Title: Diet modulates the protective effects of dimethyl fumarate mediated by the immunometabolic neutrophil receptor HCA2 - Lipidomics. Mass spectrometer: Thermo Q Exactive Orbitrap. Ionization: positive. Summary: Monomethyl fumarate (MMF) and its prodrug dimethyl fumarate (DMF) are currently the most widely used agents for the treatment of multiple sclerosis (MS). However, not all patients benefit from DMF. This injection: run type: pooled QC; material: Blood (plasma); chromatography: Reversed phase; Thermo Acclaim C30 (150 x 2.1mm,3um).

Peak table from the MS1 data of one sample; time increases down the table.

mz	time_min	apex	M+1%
871.811	22.20	7.6e6	60
621.618	22.20	6.2e6	42
695.575	22.20	5.8e6	51
1353.226	22.20	1.2e6	-
874.860	22.20	8.1e5	-
552.508	22.20	5.4e5	-
1346.175	22.20	4.7e5	92
1524.422	22.20	4.7e5	-
944.850	22.20	4.3e5	87
1481.272	22.20	3.2e5	-
967.869	22.25	4.2e6	63
993.885	22.25	2.7e6	69
701.622	22.25	1.6e6	53
848.845	22.25	9.3e5	-
697.670	22.25	6.3e5	-
853.801	22.25	6.0e5	-
879.817	22.25	5.5e5	-
689.645	22.25	5.2e5	-
1369.254	22.25	4.9e5	89
822.829	22.25	4.4e5	-
988.929	22.29	1.2e7	68
936.898	22.29	7.3e6	64
1014.944	22.29	4.7e6	74
1349.283	22.29	4.1e6	100
1354.238	22.29	3.0e6	91
1979.826	22.29	1.6e6	-
941.854	22.29	1.6e6	60
1348.192	22.29	1.5e6	95
2006.848	22.29	1.4e6	136
1019.900	22.29	1.0e6	70
911.843	22.29	8.3e5	71
958.920	22.29	4.4e5	69
1017.953	22.29	3.8e5	-
1980.837	22.34	1.1e7	138
1975.886	22.34	1.0e7	-
670.651	22.34	5.8e6	-
1306.244	22.34	5.4e6	-
675.606	22.34	3.4e6	45
1343.239	22.34	1.8e6	88
1974.876	22.34	1.4e6	-
